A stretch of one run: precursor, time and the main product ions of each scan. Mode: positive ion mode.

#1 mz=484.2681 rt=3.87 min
Masse 484.270 Int. 999 / Masse 482.138 Int. 379 / Masse 247.087 Int. 190 / Masse 272.118 Int. 187 / Masse 467.251 Int. 156 / Masse 353.180 Int. 143 / Masse 414.117 Int. 143 / Masse 375.144 Int. 131 / Masse 325.171 Int. 113 / Masse 318.152 Int. 110 / Masse 299.211 Int. 105 / Masse 335.093 Int. 105 / Masse 364.158 Int. 105 / Masse 421.138 Int. 105 / Masse 425.114 Int. 100 / Masse 438.530 Int. 100 / Masse 303.154 Int. 97 / Masse 328.108 Int. 97 / Masse 367.071 Int. 97 / Masse 293.003 Int. 95 / Masse 344.990 Int. 95 / Masse 319.388 Int. 92 / Masse 221.068 Int. 90 / Masse 298.341 Int. 90 / Masse 309.184 Int. 90 / Masse 337.176 Int. 90 / Masse 466.216 Int. 90 / Masse 195.095 Int. 87

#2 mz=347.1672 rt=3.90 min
Masse 347.167 Int. 999 / Masse 250.081 Int. 112 / Masse 319.103 Int. 97 / Masse 288.128 Int. 93 / Masse 251.073 Int. 90 / Masse 198.071 Int. 79 / Masse 304.122 Int. 77 / Masse 325.159 Int. 77 / Masse 336.097 Int. 77 / Masse 191.083 Int. 72 / Masse 210.094 Int. 72 / Masse 284.145 Int. 70 / Masse 240.253 Int. 68 / Masse 316.150 Int. 68 / Masse 196.089 Int. 67 / Masse 245.109 Int. 65 / Masse 226.084 Int. 63 / Masse 243.087 Int. 63 / Masse 166.065 Int. 61 / Masse 236.101 Int. 61 / Masse 260.071 Int. 60 / Masse 272.087 Int. 58 / Masse 290.160 Int. 58 / Masse 312.116 Int. 58 / Masse 252.116 Int. 56 / Masse 266.171 Int. 56 / Masse 217.068 Int. 54 / Masse 237.072 Int. 54

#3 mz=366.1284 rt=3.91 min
Masse 366.129 Int. 999 / Masse 323.115 Int. 427 / Masse 290.081 Int. 228 / Masse 299.148 Int. 164 / Masse 236.105 Int. 158 / Masse 304.136 Int. 158 / Masse 324.118 Int. 145 / Masse 322.115 Int. 135 / Masse 305.099 Int. 132 / Masse 168.078 Int. 124 / Masse 278.130 Int. 124 / Masse 224.062 Int. 113 / Masse 265.132 Int. 107 / Masse 348.117 Int. 105 / Masse 351.153 Int. 105 / Masse 237.072 Int. 102 / Masse 306.140 Int. 102 / Masse 289.119 Int. 94 / Masse 332.095 Int. 90 / Masse 251.072 Int. 87 / Masse 294.146 Int. 85 / Masse 196.073 Int. 83 / Masse 252.049 Int. 83 / Masse 217.049 Int. 79 / Masse 364.143 Int. 79 / Masse 259.127 Int. 77 / Masse 275.106 Int. 77 / Masse 294.018 Int. 77

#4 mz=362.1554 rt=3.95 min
Masse 284.082 Int. 999 / Masse 281.129 Int. 821 / Masse 332.115 Int. 309 / Masse 227.061 Int. 290 / Masse 275.076 Int. 284 / Masse 271.120 Int. 265 / Masse 203.053 Int. 259 / Masse 272.128 Int. 259 / Masse 311.063 Int. 247 / Masse 343.173 Int. 215 / Masse 243.055 Int. 187 / Masse 290.148 Int. 184 / Masse 359.248 Int. 159 / Masse 325.175 Int. 156 / Masse 321.146 Int. 153 / Masse 187.021 Int. 134 / Masse 219.050 Int. 134 / Masse 303.120 Int. 134 / Masse 166.038 Int. 128 / Masse 169.008 Int. 125 / Masse 172.088 Int. 125 / Masse 261.106 Int. 125 / Masse 282.128 Int. 125 / Masse 196.039 Int. 122 / Masse 323.129 Int. 122 / Masse 344.943 Int. 122 / Masse 310.100 Int. 119 / Masse 308.030 Int. 115

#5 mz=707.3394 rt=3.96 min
Masse 707.341 Int. 999 / Masse 551.194 Int. 340 / Masse 705.326 Int. 184 / Masse 389.133 Int. 179 / Masse 552.177 Int. 148 / Masse 303.105 Int. 107 / Masse 704.905 Int. 105 / Masse 704.316 Int. 98 / Masse 327.196 Int. 95 / Masse 425.122 Int. 82 / Masse 553.187 Int. 80 / Masse 307.124 Int. 74 / Masse 293.040 Int. 71 / Masse 311.070 Int. 71 / Masse 494.146 Int. 71 / Masse 619.519 Int. 71 / Masse 427.118 Int. 70 / Masse 442.021 Int. 70 / Masse 318.091 Int. 68 / Masse 331.153 Int. 68 / Masse 385.219 Int. 68 / Masse 476.258 Int. 68 / Masse 493.863 Int. 68 / Masse 447.107 Int. 67 / Masse 459.834 Int. 67 / Masse 302.118 Int. 65 / Masse 274.113 Int. 64 / Masse 420.315 Int. 64

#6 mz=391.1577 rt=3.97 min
Masse 391.158 Int. 999 / Masse 210.083 Int. 249 / Masse 357.087 Int. 184 / Masse 220.095 Int. 175 / Masse 346.104 Int. 162 / Masse 389.166 Int. 149 / Masse 199.041 Int. 145 / Masse 226.086 Int. 145 / Masse 170.087 Int. 142 / Masse 347.136 Int. 139 / Masse 247.931 Int. 133 / Masse 272.128 Int. 133 / Masse 317.994 Int. 133 / Masse 331.114 Int. 129 / Masse 302.107 Int. 120 / Masse 346.223 Int. 116 / Masse 225.067 Int. 113 / Masse 230.097 Int. 113 / Masse 341.259 Int. 113 / Masse 250.152 Int. 110 / Masse 280.963 Int. 107 / Masse 342.110 Int. 103

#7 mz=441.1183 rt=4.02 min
Masse 377.143 Int. 999 / Masse 441.116 Int. 696 / Masse 405.139 Int. 541 / Masse 406.139 Int. 320 / Masse 438.214 Int. 263 / Masse 387.130 Int. 213 / Masse 439.211 Int. 199 / Masse 347.091 Int. 170 / Masse 289.103 Int. 159 / Masse 248.102 Int. 143 / Masse 295.092 Int. 129 / Masse 331.128 Int. 118 / Masse 228.066 Int. 106 / Masse 251.103 Int. 106 / Masse 378.137 Int. 106 / Masse 144.080 Int. 104 / Masse 278.120 Int. 102 / Masse 308.075 Int. 102 / Masse 368.868 Int. 100 / Masse 160.071 Int. 97 / Masse 255.934 Int. 97 / Masse 395.121 Int. 97 / Masse 224.112 Int. 95 / Masse 262.149 Int. 93 / Masse 291.056 Int. 93 / Masse 415.111 Int. 93 / Masse 234.137 Int. 91 / Masse 285.053 Int. 91

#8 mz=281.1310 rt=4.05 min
Masse 233.066 Int. 999 / Masse 215.053 Int. 549 / Masse 197.045 Int. 396 / Masse 273.111 Int. 360 / Masse 217.063 Int. 342 / Masse 200.101 Int. 266 / Masse 227.070 Int. 230 / Masse 275.127 Int. 220 / Masse 235.097 Int. 207 / Masse 270.044 Int. 189 / Masse 271.089 Int. 166 / Masse 183.070 Int. 158 / Masse 191.047 Int. 158 / Masse 258.074 Int. 158 / Masse 250.114 Int. 149 / Masse 263.133 Int. 149 / Masse 173.047 Int. 144 / Masse 248.102 Int. 140 / Masse 253.087 Int. 140 / Masse 274.119 Int. 140 / Masse 275.037 Int. 140 / Masse 276.114 Int. 140 / Masse 246.096 Int. 135 / Masse 236.082 Int. 130 / Masse 182.054 Int. 126 / Masse 222.978 Int. 126 / Masse 231.106 Int. 126 / Masse 240.999 Int. 126

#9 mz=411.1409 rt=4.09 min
Masse 357.154 Int. 999 / Masse 393.127 Int. 770 / Masse 411.139 Int. 742 / Masse 395.126 Int. 271 / Masse 375.161 Int. 264 / Masse 394.130 Int. 249 / Masse 330.143 Int. 229 / Masse 290.153 Int. 226 / Masse 358.158 Int. 197 / Masse 261.062 Int. 106 / Masse 366.114 Int. 102 / Masse 288.136 Int. 82 / Masse 331.153 Int. 60 / Masse 354.158 Int. 60 / Masse 376.165 Int. 58 / Masse 307.177 Int. 57 / Masse 409.153 Int. 53 / Masse 313.136 Int. 50 / Masse 335.175 Int. 49 / Masse 211.093 Int. 46 / Masse 289.136 Int. 41 / Masse 291.150 Int. 36 / Masse 373.122 Int. 35 / Masse 210.091 Int. 34 / Masse 396.136 Int. 31 / Masse 341.154 Int. 31 / Masse 391.123 Int. 30 / Masse 292.159 Int. 29

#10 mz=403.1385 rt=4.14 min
Masse 276.131 Int. 999 / Masse 321.156 Int. 756 / Masse 304.132 Int. 612 / Masse 357.134 Int. 510 / Masse 288.128 Int. 378 / Masse 286.113 Int. 366 / Masse 293.158 Int. 364 / Masse 214.083 Int. 338 / Masse 303.146 Int. 325 / Masse 262.120 Int. 299 / Masse 210.093 Int. 278 / Masse 234.092 Int. 269 / Masse 261.115 Int. 241 / Masse 277.133 Int. 237 / Masse 250.079 Int. 234 / Masse 249.104 Int. 229 / Masse 233.109 Int. 225 / Masse 235.096 Int. 222 / Masse 244.054 Int. 218 / Masse 226.087 Int. 193 / Masse 237.084 Int. 190 / Masse 264.116 Int. 190 / Masse 271.098 Int. 190 / Masse 289.112 Int. 178 / Masse 359.137 Int. 169 / Masse 312.106 Int. 167 / Masse 247.093 Int. 165 / Masse 340.113 Int. 160

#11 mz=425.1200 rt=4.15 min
Masse 425.121 Int. 999 / Masse 389.141 Int. 621 / Masse 235.058 Int. 127 / Masse 246.052 Int. 74 / Masse 344.126 Int. 74 / Masse 390.152 Int. 59 / Masse 345.152 Int. 44 / Masse 252.062 Int. 41 / Masse 423.189 Int. 40 / Masse 380.092 Int. 37 / Masse 391.160 Int. 36 / Masse 248.092 Int. 34 / Masse 288.125 Int. 34 / Masse 236.064 Int. 34 / Masse 281.118 Int. 31 / Masse 289.127 Int. 30 / Masse 303.149 Int. 30 / Masse 278.153 Int. 28 / Masse 210.091 Int. 24 / Masse 211.058 Int. 23 / Masse 397.139 Int. 22 / Masse 261.095 Int. 21 / Masse 343.132 Int. 21 / Masse 381.133 Int. 21 / Masse 242.998 Int. 20 / Masse 273.107 Int. 19 / Masse 301.127 Int. 19 / Masse 337.150 Int. 19

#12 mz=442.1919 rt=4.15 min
Masse 307.083 Int. 999 / Masse 270.065 Int. 680 / Masse 440.230 Int. 612 / Masse 433.187 Int. 516 / Masse 272.124 Int. 514 / Masse 433.684 Int. 241 / Masse 247.062 Int. 223 / Masse 325.162 Int. 199 / Masse 424.180 Int. 182 / Masse 343.176 Int. 174 / Masse 261.060 Int. 140 / Masse 275.039 Int. 138 / Masse 291.144 Int. 137 / Masse 293.045 Int. 132 / Masse 338.134 Int. 130 / Masse 251.155 Int. 117 / Masse 434.188 Int. 111 / Masse 434.689 Int. 109 / Masse 248.103 Int. 104 / Masse 314.093 Int. 104 / Masse 311.050 Int. 101 / Masse 336.658 Int. 101 / Masse 345.151 Int. 101 / Masse 288.137 Int. 96 / Masse 271.093 Int. 91 / Masse 235.062 Int. 90 / Masse 273.122 Int. 90 / Masse 363.112 Int. 90

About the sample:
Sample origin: Cyanobacteria
Instrument: microTOF LC
Preparation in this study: Crude extracts and 75% and 100% MeOH fractions after C8 chromatography; analysed by LC-MS on a microTOF LC instrument.
Material: culture extract
Method: microTOF LC
Setting: freshwater
Study: Freshwater Cyanobacteria Crudes and Fractions University of Hawaii at Manoa
